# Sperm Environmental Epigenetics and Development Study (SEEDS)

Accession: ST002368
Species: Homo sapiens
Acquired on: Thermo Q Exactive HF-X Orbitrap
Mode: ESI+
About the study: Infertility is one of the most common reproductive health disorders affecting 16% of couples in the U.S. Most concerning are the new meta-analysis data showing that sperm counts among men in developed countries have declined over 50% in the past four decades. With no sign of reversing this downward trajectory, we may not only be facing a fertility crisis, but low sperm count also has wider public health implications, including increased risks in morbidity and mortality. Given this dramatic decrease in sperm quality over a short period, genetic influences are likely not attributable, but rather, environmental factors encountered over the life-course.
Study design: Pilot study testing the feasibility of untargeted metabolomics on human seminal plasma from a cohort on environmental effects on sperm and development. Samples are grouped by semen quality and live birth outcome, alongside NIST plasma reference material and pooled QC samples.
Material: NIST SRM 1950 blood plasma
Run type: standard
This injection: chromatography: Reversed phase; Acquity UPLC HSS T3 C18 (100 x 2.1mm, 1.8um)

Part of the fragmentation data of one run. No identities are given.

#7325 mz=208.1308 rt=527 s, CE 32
ms2:
  - [72.9375, 35]
  - [90.9477, 34]
  - [102.9474, 21]
  - [131.9501, 19]
  - [157.9653, 31]
  - [175.9803, 28]
  - [176.9842, 33]
  - [179.9565, 19]
  - [193.9742, 21]
  - [208.1337, 100]

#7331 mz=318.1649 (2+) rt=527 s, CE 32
ms2:
  - [84.9607, 18]
  - [113.9554, 17]
  - [202.8747, 34]
  - [218.8687, 45]
  - [220.8843, 53]
  - [229.1470, 23]
  - [318.1603, 100]
  - [322.9495, 44]
  - [528.7155, 18]
  - [613.3387, 36]

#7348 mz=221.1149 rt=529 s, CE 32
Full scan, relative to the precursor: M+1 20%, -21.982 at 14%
ms2:
  - [84.9602, 18]
  - [90.9768, 10]
  - [118.9811, 3]
  - [144.9962, 3]
  - [161.0118, 10]
  - [163.0061, 16]
  - [175.0069, 8]
  - [189.0087, 4]
  - [207.0117, 9]
  - [221.1159, 100]

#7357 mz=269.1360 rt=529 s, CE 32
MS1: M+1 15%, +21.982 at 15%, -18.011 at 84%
ms2:
  - [84.9601, 5]
  - [90.9181, 3]
  - [222.8978, 5]
  - [223.0154, 5]
  - [240.9100, 5]
  - [256.9601, 4]
  - [269.1370, 100]

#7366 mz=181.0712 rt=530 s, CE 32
ms2:
  - [84.9598, 100]
  - [102.9703, 7]
  - [111.0236, 4]
  - [116.9862, 14]
  - [121.0081, 6]
  - [134.9965, 6]
  - [139.0184, 6]
  - [149.0231, 5]
  - [163.0627, 10]
  - [181.0710, 18]

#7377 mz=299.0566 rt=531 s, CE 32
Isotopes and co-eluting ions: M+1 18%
ms2:
  - [84.9598, 14]
  - [192.9940, 20]
  - [211.0042, 49]
  - [229.0149, 100]
  - [247.0243, 20]
  - [267.0330, 26]
  - [281.0511, 23]
  - [283.0406, 12]
  - [285.0408, 62]
  - [299.0610, 96]

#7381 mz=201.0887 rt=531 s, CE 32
ms2:
  - [56.9652, 9]
  - [84.9598, 25]
  - [100.9913, 13]
  - [106.9437, 9]
  - [108.9593, 17]
  - [154.9651, 18]
  - [155.0382, 21]
  - [159.0133, 27]
  - [173.0489, 100]
  - [191.0590, 23]

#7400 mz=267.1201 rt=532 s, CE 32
ms2:
  - [84.9601, 20]
  - [200.9852, 11]
  - [211.0037, 31]
  - [222.9537, 14]
  - [229.0149, 100]
  - [238.9848, 53]
  - [240.9641, 69]
  - [242.9446, 11]
  - [247.0267, 16]
  - [252.9289, 13]

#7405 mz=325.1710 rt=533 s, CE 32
ms2:
  - [64.0970, 9]
  - [109.0453, 20]
  - [202.8745, 25]
  - [218.8673, 16]
  - [220.8815, 20]
  - [262.1049, 17]
  - [296.9543, 18]
  - [325.1686, 100]

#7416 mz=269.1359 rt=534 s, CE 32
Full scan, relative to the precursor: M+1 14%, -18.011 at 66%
ms2:
  - [84.9602, 3]
  - [222.8990, 3]
  - [223.0157, 3]
  - [240.9103, 2]
  - [240.9695, 3]
  - [242.9573, 2]
  - [244.9423, 2]
  - [254.9751, 3]
  - [256.9599, 6]
  - [269.1364, 100]

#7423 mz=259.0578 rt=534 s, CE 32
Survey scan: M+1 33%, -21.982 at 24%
ms2:
  - [84.9602, 21]
  - [164.9010, 9]
  - [185.9289, 8]
  - [202.9123, 9]
  - [212.9477, 22]
  - [213.9596, 12]
  - [218.8672, 22]
  - [230.9608, 8]
  - [244.9315, 15]
  - [259.0567, 100]

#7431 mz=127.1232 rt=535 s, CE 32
ms2:
  - [80.9929, 6]
  - [82.0646, 4]
  - [84.0808, 6]
  - [95.0084, 17]
  - [98.9837, 10]
  - [99.0026, 12]
  - [111.0226, 4]
  - [113.0190, 100]
  - [127.1224, 3]

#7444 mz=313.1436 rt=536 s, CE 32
ms2:
  - [84.9600, 4]
  - [91.0544, 26]
  - [149.0242, 15]
  - [181.0851, 4]
  - [265.0192, 6]
  - [281.0494, 21]
  - [283.0292, 17]
  - [296.9535, 5]
  - [297.0470, 5]
  - [299.0616, 100]

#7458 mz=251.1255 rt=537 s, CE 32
ms2:
  - [59.0498, 5]
  - [188.9705, 25]
  - [205.0017, 16]
  - [206.9805, 54]
  - [218.9802, 17]
  - [223.0130, 100]
  - [224.9924, 26]
  - [236.9884, 19]
  - [241.0232, 44]
  - [251.1279, 56]

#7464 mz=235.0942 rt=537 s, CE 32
ms2:
  - [84.9598, 91]
  - [101.0601, 100]
  - [174.9916, 41]
  - [188.9697, 74]
  - [189.0460, 80]
  - [202.9825, 53]
  - [207.0546, 57]
  - [209.1098, 42]
  - [220.9033, 49]
  - [220.9898, 44]

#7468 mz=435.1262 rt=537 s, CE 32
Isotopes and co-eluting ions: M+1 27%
ms2:
  - [52.2207, 5]
  - [68.7471, 6]
  - [91.2075, 6]
  - [110.3448, 5]
  - [259.0928, 20]
  - [306.3286, 7]
  - [435.1235, 100]

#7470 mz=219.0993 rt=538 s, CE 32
ms2:
  - [161.0095, 14]
  - [173.0113, 10]
  - [173.0491, 12]
  - [175.0014, 12]
  - [187.0012, 29]
  - [190.9955, 16]
  - [191.0570, 10]
  - [201.0470, 11]
  - [205.0122, 100]
  - [219.0965, 17]

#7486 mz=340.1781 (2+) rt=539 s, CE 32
ms2:
  - [114.0915, 2]
  - [210.0409, 1]
  - [221.1098, 4]
  - [253.0794, 26]
  - [253.1363, 2]
  - [279.0970, 3]
  - [340.1774, 100]
  - [455.3943, 1]
  - [657.3709, 22]
  - [658.3663, 6]

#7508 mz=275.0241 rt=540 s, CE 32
ms2:
  - [84.9595, 13]
  - [130.0652, 11]
  - [143.0731, 100]
  - [188.9873, 8]
  - [217.0199, 7]
  - [229.0827, 7]
  - [242.9299, 7]
  - [247.0475, 11]
  - [260.8977, 18]
  - [261.0091, 28]

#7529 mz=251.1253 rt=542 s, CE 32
ms2:
  - [59.0495, 7]
  - [188.9693, 32]
  - [205.0004, 16]
  - [206.9811, 60]
  - [218.9796, 19]
  - [223.0134, 100]
  - [224.9932, 30]
  - [236.9890, 27]
  - [241.0234, 48]
  - [251.1290, 51]

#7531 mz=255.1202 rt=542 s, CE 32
ms2:
  - [84.9599, 37]
  - [139.0727, 17]
  - [196.9194, 16]
  - [198.9300, 12]
  - [223.0609, 13]
  - [225.0427, 28]
  - [227.0228, 19]
  - [240.9339, 54]
  - [241.0385, 21]
  - [255.1174, 100]

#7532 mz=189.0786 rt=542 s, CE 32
ms2:
  - [84.9598, 21]
  - [92.9017, 5]
  - [124.9281, 15]
  - [130.0653, 100]
  - [142.9382, 14]
  - [172.0753, 4]
  - [174.9983, 3]
  - [189.0805, 11]

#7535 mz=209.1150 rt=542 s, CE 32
ms2:
  - [72.9371, 17]
  - [84.9599, 89]
  - [130.9788, 21]
  - [132.9947, 23]
  - [148.9902, 21]
  - [158.9741, 31]
  - [162.9933, 16]
  - [176.9837, 100]
  - [191.1051, 29]
  - [209.1161, 92]

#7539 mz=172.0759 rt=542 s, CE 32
ms2:
  - [80.9453, 7]
  - [96.9626, 5]
  - [115.9699, 5]
  - [116.9661, 8]
  - [129.9859, 6]
  - [130.9818, 11]
  - [144.9974, 6]
  - [156.9969, 6]
  - [158.0172, 63]
  - [159.0132, 100]

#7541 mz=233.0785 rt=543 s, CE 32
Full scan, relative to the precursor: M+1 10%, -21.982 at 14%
ms2:
  - [84.9594, 9]
  - [155.0378, 12]
  - [173.0483, 25]
  - [187.0014, 4]
  - [189.0180, 4]
  - [191.0597, 4]
  - [201.0474, 27]
  - [205.0123, 7]
  - [219.0226, 15]
  - [233.0781, 100]

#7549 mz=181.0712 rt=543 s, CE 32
ms2:
  - [84.9598, 100]
  - [102.9704, 6]
  - [116.9862, 15]
  - [121.0076, 6]
  - [134.9959, 5]
  - [149.0229, 5]
  - [149.0454, 7]
  - [163.0617, 19]
  - [167.0563, 5]
  - [181.0710, 25]

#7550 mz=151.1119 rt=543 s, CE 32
ms2:
  - [56.9425, 15]
  - [72.9372, 33]
  - [74.9529, 12]
  - [86.9530, 48]
  - [88.9685, 69]
  - [90.9480, 9]
  - [102.9478, 20]
  - [104.9635, 100]
  - [118.9791, 35]
  - [136.9895, 10]

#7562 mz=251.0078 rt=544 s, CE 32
ms2:
  - [84.9598, 7]
  - [188.9696, 28]
  - [205.0042, 16]
  - [206.9807, 72]
  - [218.9801, 20]
  - [223.0136, 100]
  - [224.9928, 26]
  - [236.9895, 27]
  - [241.0234, 46]
  - [251.0066, 23]

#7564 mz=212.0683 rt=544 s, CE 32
ms2:
  - [83.9296, 13]
  - [127.9562, 63]
  - [145.9666, 100]
  - [159.9829, 82]
  - [163.9775, 43]
  - [177.9928, 69]
  - [181.9168, 23]
  - [195.0777, 15]
  - [198.9885, 18]
  - [199.9278, 20]

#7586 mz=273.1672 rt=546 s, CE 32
ms2:
  - [202.9112, 32]
  - [218.8701, 11]
  - [220.8833, 14]
  - [227.0602, 23]
  - [230.9043, 9]
  - [245.0694, 31]
  - [258.9008, 37]
  - [259.0453, 28]
  - [260.0465, 9]
  - [273.1676, 100]

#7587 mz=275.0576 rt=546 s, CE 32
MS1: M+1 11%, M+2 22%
ms2:
  - [187.0051, 10]
  - [225.0215, 9]
  - [243.0316, 23]
  - [261.0426, 100]
  - [275.0610, 5]

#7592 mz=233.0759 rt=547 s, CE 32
ms2:
  - [84.9598, 9]
  - [100.9906, 4]
  - [155.0380, 10]
  - [173.0485, 31]
  - [189.0169, 7]
  - [191.0596, 6]
  - [201.0462, 37]
  - [205.0113, 10]
  - [219.0220, 19]
  - [233.0761, 100]

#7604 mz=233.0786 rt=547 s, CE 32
ms2:
  - [84.9597, 11]
  - [99.0806, 7]
  - [155.0382, 12]
  - [173.0486, 42]
  - [189.0167, 11]
  - [191.0596, 10]
  - [201.0459, 52]
  - [205.0100, 11]
  - [219.0231, 29]
  - [233.0766, 100]

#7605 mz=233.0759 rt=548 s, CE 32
ms2:
  - [84.9601, 11]
  - [99.0806, 7]
  - [155.0378, 18]
  - [173.0485, 47]
  - [189.0153, 9]
  - [191.0577, 8]
  - [201.0460, 56]
  - [205.0111, 13]
  - [219.0224, 26]
  - [233.0763, 100]

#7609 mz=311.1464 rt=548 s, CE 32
ms2:
  - [96.9377, 39]
  - [123.0420, 44]
  - [208.8838, 65]
  - [218.8679, 41]
  - [236.8793, 42]
  - [237.1106, 67]
  - [264.8717, 43]
  - [284.8791, 39]
  - [296.9155, 100]
  - [311.1470, 67]

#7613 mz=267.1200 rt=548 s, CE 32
ms2:
  - [84.9602, 14]
  - [220.9089, 13]
  - [222.9539, 27]
  - [222.9966, 10]
  - [224.9315, 13]
  - [235.1315, 24]
  - [238.9847, 71]
  - [240.9647, 100]
  - [242.9447, 23]
  - [258.9705, 10]

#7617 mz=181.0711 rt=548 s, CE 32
ms2:
  - [84.9598, 100]
  - [102.9702, 6]
  - [116.9860, 14]
  - [121.0077, 5]
  - [134.9972, 5]
  - [139.0181, 4]
  - [149.0235, 5]
  - [149.0462, 6]
  - [163.0623, 13]
  - [181.0707, 16]

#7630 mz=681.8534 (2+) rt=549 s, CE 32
ms2:
  - [110.0715, 86]
  - [127.0864, 29]
  - [155.0817, 100]
  - [254.1500, 30]
  - [263.1385, 71]
  - [310.1369, 23]
  - [539.9183, 26]
  - [808.8673, 30]
  - [809.3715, 26]
  - [1108.6342, 30]

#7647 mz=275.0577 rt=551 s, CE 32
ms2:
  - [84.9601, 24]
  - [169.0549, 11]
  - [187.0081, 9]
  - [215.0622, 10]
  - [220.8808, 9]
  - [225.0233, 10]
  - [229.0763, 18]
  - [243.0403, 22]
  - [260.8990, 29]
  - [261.0448, 100]

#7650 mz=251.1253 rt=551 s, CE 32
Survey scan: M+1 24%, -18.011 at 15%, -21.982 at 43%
ms2:
  - [174.9535, 7]
  - [188.9697, 31]
  - [205.0039, 10]
  - [206.9802, 65]
  - [218.9802, 21]
  - [223.0138, 45]
  - [224.9926, 12]
  - [236.9905, 36]
  - [241.0234, 28]
  - [251.1273, 100]

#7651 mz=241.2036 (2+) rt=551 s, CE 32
ms2:
  - [58.0654, 97]
  - [81.0699, 19]
  - [123.1169, 51]
  - [140.1432, 17]
  - [183.9121, 77]
  - [201.9234, 24]
  - [227.9374, 31]
  - [229.0009, 19]
  - [241.2038, 100]
  - [342.2636, 93]

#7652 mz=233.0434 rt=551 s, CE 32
ms2:
  - [84.9596, 22]
  - [99.0800, 10]
  - [100.9903, 10]
  - [155.0381, 29]
  - [173.0486, 82]
  - [189.0167, 18]
  - [191.0582, 19]
  - [201.0461, 100]
  - [205.0097, 27]
  - [219.0212, 50]

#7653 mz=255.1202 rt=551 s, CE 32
ms2:
  - [84.9598, 52]
  - [139.0735, 39]
  - [196.9204, 41]
  - [212.9477, 24]
  - [223.0629, 29]
  - [225.0410, 33]
  - [227.0211, 31]
  - [240.9357, 100]
  - [241.0382, 49]
  - [241.9492, 27]

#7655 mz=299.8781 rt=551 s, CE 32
ms2:
  - [141.0910, 94]
  - [211.1331, 80]
  - [213.8847, 31]
  - [254.8452, 29]
  - [255.8620, 54]
  - [283.0353, 30]
  - [284.0321, 25]
  - [285.0307, 34]
  - [285.8634, 100]
  - [286.0466, 39]

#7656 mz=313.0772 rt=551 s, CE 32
ms2:
  - [91.0545, 24]
  - [149.0238, 13]
  - [202.8710, 3]
  - [265.0162, 4]
  - [281.0496, 22]
  - [283.0296, 10]
  - [296.9574, 4]
  - [297.0435, 7]
  - [299.0618, 100]

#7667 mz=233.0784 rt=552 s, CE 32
ms2:
  - [84.9598, 19]
  - [100.9910, 10]
  - [155.0381, 25]
  - [173.0487, 80]
  - [189.0169, 18]
  - [191.0587, 17]
  - [201.0460, 100]
  - [205.0113, 23]
  - [219.0225, 45]
  - [233.0767, 88]

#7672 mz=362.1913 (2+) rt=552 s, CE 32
ms2:
  - [90.5423, 1]
  - [144.6117, 1]
  - [184.2966, 1]
  - [329.8639, 2]
  - [347.8668, 2]
  - [353.0902, 1]
  - [362.1907, 100]
  - [701.3919, 12]
  - [702.3918, 4]

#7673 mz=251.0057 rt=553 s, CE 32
ms2:
  - [84.9602, 12]
  - [188.9709, 59]
  - [205.0053, 17]
  - [206.9805, 100]
  - [218.9799, 42]
  - [223.0135, 80]
  - [224.9931, 24]
  - [236.9907, 60]
  - [241.0217, 30]
  - [251.0060, 22]

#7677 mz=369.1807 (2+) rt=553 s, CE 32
ms2:
  - [51.4654, 13]
  - [62.3081, 13]
  - [72.2979, 15]
  - [135.1177, 15]
  - [147.1187, 25]
  - [161.1325, 19]
  - [175.1499, 16]
  - [369.1850, 100]
  - [473.2119, 17]

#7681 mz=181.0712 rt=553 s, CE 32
ms2:
  - [84.9597, 100]
  - [102.9481, 3]
  - [102.9703, 6]
  - [116.9860, 15]
  - [121.0079, 5]
  - [134.9969, 5]
  - [139.0185, 4]
  - [149.0237, 5]
  - [163.0631, 7]
  - [181.0709, 11]

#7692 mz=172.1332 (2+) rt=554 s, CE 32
ms2:
  - [80.9452, 4]
  - [96.9628, 3]
  - [116.9663, 7]
  - [130.9819, 9]
  - [141.0027, 4]
  - [144.9974, 4]
  - [154.1225, 4]
  - [156.9971, 6]
  - [158.0172, 31]
  - [159.0132, 100]

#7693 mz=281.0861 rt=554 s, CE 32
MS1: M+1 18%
ms2:
  - [119.0859, 4]
  - [130.9817, 7]
  - [208.8850, 4]
  - [235.0453, 10]
  - [248.9698, 4]
  - [249.0592, 10]
  - [253.8822, 4]
  - [267.0067, 3]
  - [267.0706, 100]
  - [281.0862, 6]

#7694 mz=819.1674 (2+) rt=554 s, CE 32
ms2:
  - [263.1391, 100]
  - [577.2728, 35]
  - [814.9355, 27]
  - [828.9571, 34]
  - [829.4571, 31]
  - [906.0247, 32]
  - [906.4830, 37]
  - [1060.5422, 65]
  - [1061.0483, 72]
  - [1061.5516, 47]

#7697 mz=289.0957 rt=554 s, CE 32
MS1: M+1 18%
ms2:
  - [84.9594, 7]
  - [211.0642, 29]
  - [229.0745, 100]
  - [242.9306, 9]
  - [243.0931, 17]
  - [247.0881, 17]
  - [258.0580, 10]
  - [271.2042, 6]
  - [275.1215, 4]
  - [276.0659, 5]

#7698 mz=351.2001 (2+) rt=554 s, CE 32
ms2:
  - [89.0596, 46]
  - [202.8724, 100]
  - [218.8683, 93]
  - [220.8864, 73]
  - [229.0698, 30]
  - [304.9422, 52]
  - [318.9174, 35]
  - [322.9430, 83]
  - [336.9312, 67]
  - [337.0114, 42]

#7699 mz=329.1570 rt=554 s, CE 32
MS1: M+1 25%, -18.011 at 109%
ms2:
  - [56.9507, 8]
  - [80.9477, 11]
  - [98.9850, 38]
  - [137.0580, 22]
  - [183.0637, 12]
  - [208.8802, 12]
  - [229.0744, 11]
  - [255.1219, 19]
  - [297.0507, 11]
  - [329.1584, 100]

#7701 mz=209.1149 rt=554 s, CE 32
ms2:
  - [72.9375, 11]
  - [84.9598, 79]
  - [114.9846, 14]
  - [130.9797, 21]
  - [132.9948, 22]
  - [144.9824, 13]
  - [148.9906, 18]
  - [158.9735, 27]
  - [176.9837, 100]
  - [209.1186, 67]

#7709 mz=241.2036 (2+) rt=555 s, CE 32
ms2:
  - [58.0654, 30]
  - [105.0343, 23]
  - [183.9122, 100]
  - [201.9233, 30]
  - [209.1149, 17]
  - [227.0248, 25]
  - [227.9380, 34]
  - [229.0024, 23]
  - [229.9182, 15]
  - [342.2627, 29]

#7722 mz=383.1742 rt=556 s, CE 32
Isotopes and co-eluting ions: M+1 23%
ms2:
  - [211.0644, 34]
  - [229.0749, 100]
  - [243.0914, 4]
  - [247.0855, 15]
  - [383.1741, 35]

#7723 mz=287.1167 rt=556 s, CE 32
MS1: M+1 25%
ms2:
  - [82.9452, 9]
  - [84.9598, 12]
  - [202.8756, 8]
  - [211.0647, 26]
  - [218.8679, 10]
  - [220.8839, 11]
  - [227.0374, 11]
  - [229.0746, 100]
  - [245.0469, 57]
  - [247.0842, 18]

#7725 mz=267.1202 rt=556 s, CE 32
ms2:
  - [84.9596, 14]
  - [224.9309, 11]
  - [233.0183, 10]
  - [235.0333, 19]
  - [235.1357, 11]
  - [238.9861, 26]
  - [240.9661, 39]
  - [249.0586, 10]
  - [251.0230, 13]
  - [253.0423, 100]

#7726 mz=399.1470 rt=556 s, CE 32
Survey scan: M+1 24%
ms2:
  - [72.9370, 4]
  - [179.0143, 4]
  - [227.0355, 17]
  - [243.0300, 8]
  - [244.9887, 3]
  - [245.0470, 100]
  - [259.0615, 5]
  - [263.0558, 3]
  - [399.1440, 34]

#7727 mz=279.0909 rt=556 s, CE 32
ms2:
  - [84.9598, 20]
  - [149.0234, 65]
  - [190.8724, 11]
  - [208.8843, 19]
  - [233.0681, 30]
  - [236.8826, 12]
  - [247.0496, 31]
  - [259.0622, 15]
  - [264.8719, 18]
  - [265.0768, 100]

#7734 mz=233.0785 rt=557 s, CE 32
ms2:
  - [84.9598, 25]
  - [155.0382, 28]
  - [173.0485, 89]
  - [187.0014, 10]
  - [189.0167, 18]
  - [191.0594, 13]
  - [201.0465, 100]
  - [205.0114, 28]
  - [219.0226, 55]
  - [233.0751, 76]

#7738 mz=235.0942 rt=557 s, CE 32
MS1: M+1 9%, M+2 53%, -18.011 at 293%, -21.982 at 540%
ms2:
  - [84.9603, 3]
  - [106.9960, 2]
  - [179.1049, 3]
  - [188.9695, 2]
  - [189.0436, 3]
  - [202.8983, 2]
  - [207.0518, 5]
  - [217.0818, 5]
  - [220.9056, 2]
  - [235.0931, 100]

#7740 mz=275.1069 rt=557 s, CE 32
ms2:
  - [211.0643, 25]
  - [217.0808, 6]
  - [229.0750, 100]
  - [243.0858, 14]
  - [247.0860, 18]
  - [260.9046, 3]
  - [261.0355, 4]
  - [261.0984, 7]

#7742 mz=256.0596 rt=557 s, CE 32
ms2:
  - [53.9395, 36]
  - [70.9421, 29]
  - [84.9594, 29]
  - [168.9270, 35]
  - [196.9200, 100]
  - [214.9320, 45]
  - [229.0750, 45]
  - [241.9527, 74]
  - [242.9288, 66]
  - [256.0593, 53]

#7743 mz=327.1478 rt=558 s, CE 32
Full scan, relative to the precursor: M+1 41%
ms2:
  - [80.9480, 6]
  - [98.9844, 14]
  - [123.0421, 5]
  - [211.0634, 33]
  - [211.1052, 3]
  - [229.0750, 100]
  - [243.0928, 5]
  - [247.0860, 17]
  - [269.0231, 6]
  - [327.1446, 25]

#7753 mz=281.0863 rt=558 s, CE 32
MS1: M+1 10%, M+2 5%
ms2:
  - [119.0867, 4]
  - [130.9823, 8]
  - [235.0443, 10]
  - [237.0599, 3]
  - [249.0596, 10]
  - [267.0706, 100]
  - [281.0836, 9]

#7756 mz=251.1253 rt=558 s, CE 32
ms2:
  - [173.0116, 10]
  - [188.9697, 44]
  - [204.9652, 10]
  - [206.9803, 76]
  - [218.9802, 31]
  - [223.0162, 26]
  - [224.9908, 11]
  - [236.9917, 48]
  - [241.0243, 17]
  - [251.1266, 100]

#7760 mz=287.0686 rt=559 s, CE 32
ms2:
  - [84.9597, 14]
  - [211.0640, 22]
  - [218.8690, 12]
  - [220.8838, 18]
  - [225.0215, 6]
  - [227.0385, 7]
  - [229.0750, 100]
  - [240.8680, 8]
  - [245.0477, 44]
  - [247.0834, 16]

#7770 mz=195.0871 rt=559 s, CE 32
ms2:
  - [84.9594, 79]
  - [89.9399, 28]
  - [105.9346, 85]
  - [117.9344, 44]
  - [131.9510, 40]
  - [134.9595, 58]
  - [149.9607, 100]
  - [163.0359, 46]
  - [163.0626, 46]

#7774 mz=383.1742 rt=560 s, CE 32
ms2:
  - [80.9470, 7]
  - [84.9612, 5]
  - [211.0642, 34]
  - [221.1084, 9]
  - [229.0748, 100]
  - [247.0852, 20]
  - [383.1755, 52]

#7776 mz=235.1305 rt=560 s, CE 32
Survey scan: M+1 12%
ms2:
  - [84.9599, 2]
  - [163.0316, 1]
  - [179.1084, 1]
  - [188.9703, 1]
  - [189.0462, 1]
  - [202.9827, 1]
  - [207.0555, 1]
  - [217.0816, 1]
  - [220.9069, 1]
  - [235.1326, 100]

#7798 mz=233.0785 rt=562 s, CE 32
ms2:
  - [84.9597, 23]
  - [155.0380, 28]
  - [173.0487, 74]
  - [187.0017, 11]
  - [189.0169, 15]
  - [191.0586, 17]
  - [201.0457, 100]
  - [205.0107, 30]
  - [219.0237, 50]
  - [233.0759, 54]

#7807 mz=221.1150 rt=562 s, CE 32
ms2:
  - [56.9648, 11]
  - [84.9596, 15]
  - [90.9759, 6]
  - [144.9953, 6]
  - [161.0123, 9]
  - [163.0063, 14]
  - [175.0060, 8]
  - [189.0225, 28]
  - [207.0338, 100]
  - [221.1153, 52]

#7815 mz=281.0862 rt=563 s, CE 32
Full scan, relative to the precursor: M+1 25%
ms2:
  - [105.0337, 8]
  - [130.9815, 9]
  - [208.8820, 13]
  - [235.0446, 10]
  - [236.8766, 8]
  - [248.9060, 9]
  - [248.9700, 10]
  - [249.0570, 13]
  - [253.8799, 8]
  - [267.0699, 100]

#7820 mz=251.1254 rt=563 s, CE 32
ms2:
  - [98.9843, 11]
  - [105.0698, 40]
  - [188.9692, 44]
  - [191.0678, 10]
  - [206.9798, 69]
  - [218.9796, 32]
  - [223.0094, 47]
  - [236.9916, 51]
  - [241.0230, 13]
  - [251.1270, 100]

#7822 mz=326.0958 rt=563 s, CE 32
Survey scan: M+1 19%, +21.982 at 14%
ms2:
  - [98.9836, 7]
  - [176.9601, 8]
  - [195.0936, 8]
  - [207.0910, 44]
  - [235.0882, 36]
  - [250.1359, 12]
  - [278.1301, 15]
  - [283.0538, 64]
  - [309.9776, 8]
  - [326.0946, 100]

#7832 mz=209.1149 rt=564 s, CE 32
ms2:
  - [72.9372, 12]
  - [84.9598, 70]
  - [90.9476, 15]
  - [114.9841, 15]
  - [130.9793, 24]
  - [132.9946, 21]
  - [158.9728, 24]
  - [162.9940, 18]
  - [176.9840, 100]
  - [209.1174, 66]

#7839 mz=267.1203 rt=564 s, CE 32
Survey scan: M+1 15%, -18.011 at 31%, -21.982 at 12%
ms2:
  - [84.9598, 5]
  - [132.1252, 4]
  - [178.8984, 4]
  - [235.1314, 6]
  - [238.9790, 4]
  - [267.1166, 100]

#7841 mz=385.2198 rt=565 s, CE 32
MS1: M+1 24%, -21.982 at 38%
ms2:
  - [370.8589, 3]
  - [385.2188, 100]

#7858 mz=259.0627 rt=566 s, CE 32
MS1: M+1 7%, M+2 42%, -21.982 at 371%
ms2:
  - [84.9597, 7]
  - [179.0162, 5]
  - [212.9471, 11]
  - [218.8697, 8]
  - [225.0219, 5]
  - [227.0340, 17]
  - [243.0291, 10]
  - [244.9282, 5]
  - [245.0466, 100]
  - [259.0627, 5]

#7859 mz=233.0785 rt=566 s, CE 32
ms2:
  - [84.9598, 24]
  - [99.0802, 11]
  - [155.0381, 32]
  - [173.0487, 90]
  - [189.0171, 16]
  - [191.0594, 16]
  - [201.0459, 100]
  - [205.0117, 26]
  - [219.0218, 46]
  - [233.0755, 48]

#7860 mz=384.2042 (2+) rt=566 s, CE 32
ms2:
  - [54.9921, 1]
  - [80.9464, 1]
  - [103.5469, 1]
  - [195.5976, 1]
  - [270.8085, 1]
  - [384.2046, 100]
  - [601.4480, 1]
  - [745.4184, 7]
  - [746.4207, 2]

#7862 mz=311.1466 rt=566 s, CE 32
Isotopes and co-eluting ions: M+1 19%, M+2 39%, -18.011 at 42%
ms2:
  - [85.0288, 57]
  - [96.9379, 49]
  - [123.0425, 100]
  - [137.0585, 67]
  - [181.0853, 98]
  - [208.8839, 77]
  - [218.8677, 49]
  - [264.8779, 82]
  - [284.8804, 50]
  - [296.9191, 94]

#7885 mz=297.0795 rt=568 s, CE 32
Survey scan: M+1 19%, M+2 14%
ms2:
  - [57.9351, 13]
  - [84.9602, 18]
  - [203.8649, 16]
  - [253.8634, 100]
  - [266.0208, 26]
  - [267.9951, 21]
  - [282.0514, 53]
  - [283.9170, 22]
  - [284.0305, 100]

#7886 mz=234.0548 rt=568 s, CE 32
ms2:
  - [55.9348, 31]
  - [71.9292, 30]
  - [72.9372, 40]
  - [84.9601, 33]
  - [90.9478, 30]
  - [145.0505, 100]
  - [158.9748, 21]
  - [174.0520, 52]
  - [202.0476, 89]
  - [220.0268, 31]

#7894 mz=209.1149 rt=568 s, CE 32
ms2:
  - [84.9598, 68]
  - [114.9836, 16]
  - [130.9804, 20]
  - [132.9951, 22]
  - [144.9797, 12]
  - [148.9896, 19]
  - [158.9732, 24]
  - [162.9940, 14]
  - [176.9840, 100]
  - [209.1172, 63]

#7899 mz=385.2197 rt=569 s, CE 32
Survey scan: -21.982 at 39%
ms2:
  - [60.0756, 5]
  - [123.0406, 7]
  - [282.2500, 5]
  - [385.2195, 100]

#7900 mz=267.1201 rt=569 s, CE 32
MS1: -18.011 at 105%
ms2:
  - [53.9189, 52]
  - [84.9596, 100]
  - [100.9485, 58]
  - [190.2235, 50]
  - [204.0327, 56]
  - [224.9320, 64]
  - [235.1326, 81]
  - [238.9910, 59]

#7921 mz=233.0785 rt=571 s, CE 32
ms2:
  - [84.9597, 20]
  - [99.0808, 10]
  - [155.0383, 26]
  - [173.0485, 82]
  - [189.0152, 15]
  - [191.0587, 17]
  - [201.0457, 100]
  - [205.0098, 27]
  - [219.0229, 46]
  - [233.0764, 27]

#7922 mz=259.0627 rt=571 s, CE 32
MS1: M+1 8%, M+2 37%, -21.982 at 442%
ms2:
  - [84.9596, 12]
  - [203.9376, 5]
  - [212.9459, 13]
  - [213.9602, 7]
  - [218.8696, 9]
  - [227.0341, 18]
  - [243.0311, 10]
  - [244.9276, 10]
  - [245.0464, 100]
  - [259.0661, 6]

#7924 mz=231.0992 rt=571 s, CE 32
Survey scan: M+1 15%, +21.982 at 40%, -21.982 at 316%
ms2:
  - [84.9601, 21]
  - [169.0104, 8]
  - [174.9008, 12]
  - [183.9130, 13]
  - [192.9118, 11]
  - [198.9863, 7]
  - [199.0221, 22]
  - [203.0165, 19]
  - [217.0332, 46]
  - [231.0979, 100]

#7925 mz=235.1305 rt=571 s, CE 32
ms2:
  - [58.9606, 7]
  - [84.9599, 20]
  - [163.0285, 10]
  - [188.9689, 11]
  - [189.0443, 12]
  - [202.8969, 8]
  - [207.0538, 15]
  - [220.9072, 11]
  - [220.9850, 7]
  - [235.1339, 100]

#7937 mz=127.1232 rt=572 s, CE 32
ms2:
  - [80.9927, 6]
  - [82.0650, 4]
  - [84.0809, 7]
  - [94.8994, 3]
  - [95.0084, 16]
  - [99.0032, 13]
  - [100.0751, 3]
  - [111.0226, 4]
  - [113.0190, 100]

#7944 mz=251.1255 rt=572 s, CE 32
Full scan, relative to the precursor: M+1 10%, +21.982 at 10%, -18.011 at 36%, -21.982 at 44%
ms2:
  - [84.9601, 10]
  - [98.9843, 9]
  - [161.0111, 8]
  - [174.9548, 11]
  - [188.9697, 38]
  - [206.9797, 64]
  - [218.9795, 33]
  - [223.0161, 9]
  - [236.9916, 43]
  - [251.1272, 100]

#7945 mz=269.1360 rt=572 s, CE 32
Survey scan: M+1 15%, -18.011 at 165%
ms2:
  - [62.0554, 4]
  - [84.9596, 6]
  - [181.0834, 5]
  - [222.8998, 7]
  - [237.0769, 8]
  - [269.1367, 100]

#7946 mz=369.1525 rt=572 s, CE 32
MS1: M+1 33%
ms2:
  - [107.0844, 6]
  - [144.0598, 5]
  - [147.1163, 8]
  - [161.1333, 6]
  - [193.1202, 56]
  - [199.0212, 15]
  - [334.8366, 6]
  - [354.9920, 5]
  - [369.1496, 100]

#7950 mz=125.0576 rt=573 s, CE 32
ms2:
  - [78.9976, 6]
  - [92.9010, 35]
  - [92.9500, 8]
  - [93.0130, 23]
  - [97.0080, 12]
  - [108.0454, 6]
  - [108.9410, 20]
  - [110.9126, 5]
  - [110.9565, 12]
  - [111.0235, 100]
